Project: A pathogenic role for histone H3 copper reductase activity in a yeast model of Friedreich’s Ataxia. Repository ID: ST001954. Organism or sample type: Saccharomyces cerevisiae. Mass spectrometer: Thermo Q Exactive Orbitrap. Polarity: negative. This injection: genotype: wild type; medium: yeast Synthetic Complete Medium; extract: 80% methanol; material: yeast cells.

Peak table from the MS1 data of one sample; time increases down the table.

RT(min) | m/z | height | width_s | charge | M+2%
10.85 | 539.982 | 3.9e5 | 15 | - | -
10.85 | 655.040 | 3.1e5 | 12 | - | -
10.85 | 602.896 | 2.6e5 | 12 | - | -
10.85 | 194.891 | 2.3e5 | 15 | - | -
10.85 | 137.004 | 2.2e5 | 12 | - | -
10.85 | 96.973 | 2.0e5 | 16 | - | -
10.85 | 265.466 | 1.2e5 | 12 | - | -
10.85 | 345.023 | 1.0e5 | 12 | - | -
10.85 | 185.111 | 7.4e4 | 141 | - | -
10.85 | 252.959 | 5.9e4 | 12 | - | -
10.90 | 504.929 | 1.0e6 | 15 | 1 | 11
10.90 | 251.961 | 7.8e5 | 15 | 2 | -
10.90 | 497.100 | 3.2e5 | 12 | 1 | -
10.90 | 96.985 | 2.1e5 | 12 | - | -
10.90 | 273.464 | 1.4e5 | 15 | - | -
10.90 | 532.122 | 1.0e5 | 15 | - | -
10.90 | 362.050 | 8.1e4 | 12 | - | -
10.90 | 220.504 | 8.0e4 | 12 | - | -
10.90 | 244.964 | 4.7e4 | 50 | - | -
10.90 | 158.923 | 4.7e4 | 16 | - | -
10.96 | 288.986 | 1.1e6 | 16 | 1 | -
10.96 | 190.987 | 3.4e5 | 16 | 1 | -
10.96 | 129.037 | 3.1e5 | 145 | - | -
10.96 | 388.064 | 2.6e5 | 12 | - | -
10.96 | 173.069 | 1.2e5 | 9 | - | -
10.96 | 172.983 | 1.2e5 | 19 | - | -
10.96 | 183.029 | 3.7e4 | 41 | - | -
10.96 | 128.053 | 3.4e4 | 47 | - | -
10.96 | 128.073 | 2.8e4 | 41 | - | -
11.01 | 191.008 | 1.2e6 | 16 | 1 | -
11.01 | 85.028 | 8.9e5 | 16 | 1 | -
11.01 | 191.089 | 5.8e5 | 19 | 1 | -
11.01 | 191.053 | 3.9e5 | 16 | - | -
11.01 | 190.980 | 3.4e5 | 13 | - | -
11.01 | 191.002 | 2.0e5 | 28 | - | -
11.01 | 345.078 | 6.5e4 | 12 | - | -
11.01 | 423.124 | 4.6e4 | 12 | - | -
11.01 | 171.101 | 4.3e4 | 127 | - | -
11.01 | 241.217 | 3.3e4 | 44 | - | -
11.01 | 160.043 | 2.4e4 | 44 | - | -
11.06 | 212.988 | 1.1e6 | 15 | 1 | 13
11.06 | 87.007 | 8.2e5 | 19 | - | -
11.06 | 187.023 | 4.7e5 | 22 | - | -
11.06 | 405.014 | 3.7e5 | 12 | - | -
11.06 | 363.034 | 3.4e5 | 12 | - | -
11.06 | 405.027 | 2.6e5 | 12 | - | -
11.06 | 255.994 | 1.9e5 | 15 | - | -
11.06 | 217.015 | 1.8e5 | 22 | - | -
11.06 | 213.000 | 1.7e5 | 19 | - | -
11.06 | 147.028 | 1.6e5 | 22 | - | -
11.06 | 310.967 | 1.5e5 | 19 | - | -
11.06 | 168.998 | 1.5e5 | 15 | - | -
11.06 | 126.987 | 1.3e5 | 15 | - | -
11.06 | 406.991 | 1.2e5 | 15 | - | -
11.06 | 502.992 | 1.2e5 | 12 | - | -
11.06 | 90.970 | 1.1e5 | 47 | - | -
11.06 | 246.976 | 1.0e5 | 12 | - | -
11.06 | 239.999 | 9.9e4 | 15 | - | -
11.06 | 187.119 | 8.4e4 | 22 | - | -
11.06 | 192.012 | 8.0e4 | 15 | - | -
11.06 | 154.997 | 7.4e4 | 15 | - | -
11.06 | 246.939 | 6.9e4 | 19 | - | -
11.06 | 467.043 | 6.9e4 | 15 | - | -
11.06 | 402.106 | 6.5e4 | 16 | - | -
11.06 | 130.997 | 6.1e4 | 15 | - | -
11.06 | 293.996 | 5.8e4 | 28 | - | -
11.06 | 216.019 | 5.4e4 | 12 | - | -
11.06 | 173.044 | 3.9e4 | 44 | - | -
11.06 | 74.992 | 3.6e4 | 22 | - | -
11.06 | 144.966 | 2.9e4 | 38 | - | -
11.06 | 127.995 | 2.6e4 | 47 | - | -
11.06 | 83.993 | 2.1e4 | 32 | - | -
11.11 | 191.009 | 1.3e6 | 22 | 1 | -
11.11 | 294.992 | 2.4e5 | 25 | - | -
11.11 | 290.944 | 1.4e5 | 19 | - | -
11.11 | 168.990 | 1.1e5 | 22 | - | -
11.11 | 186.123 | 1.1e5 | 16 | - | -
11.11 | 162.957 | 8.1e4 | 182 | - | -
11.11 | 383.045 | 7.0e4 | 12 | - | -
11.11 | 377.011 | 5.7e4 | 19 | - | -
11.11 | 288.995 | 5.4e4 | 12 | - | -
11.11 | 408.942 | 4.8e4 | 22 | - | -
11.11 | 182.971 | 4.8e4 | 22 | - | -
11.11 | 95.979 | 4.0e4 | 47 | - | -
11.11 | 520.070 | 4.0e4 | 19 | - | -
11.11 | 96.979 | 2.8e4 | 28 | - | -
11.11 | 159.022 | 2.7e4 | 41 | - | -
11.11 | 107.933 | 2.7e4 | 38 | - | -
11.11 | 152.070 | 2.3e4 | 47 | - | -
11.11 | 129.102 | 1.6e4 | 12 | - | -
11.16 | 338.987 | 1.4e6 | 19 | 1 | -
11.16 | 304.067 | 4.6e5 | 13 | - | -
11.16 | 301.530 | 3.7e5 | 13 | - | -
11.16 | 354.060 | 3.2e5 | 16 | - | -
11.16 | 702.044 | 9.2e4 | 13 | - | -
11.16 | 310.977 | 8.6e4 | 38 | - | -
11.16 | 237.091 | 7.8e4 | 136 | - | -
11.16 | 159.113 | 7.8e4 | 13 | - | -
11.16 | 260.474 | 4.6e4 | 16 | - | -
11.16 | 92.042 | 3.7e4 | 47 | - | -
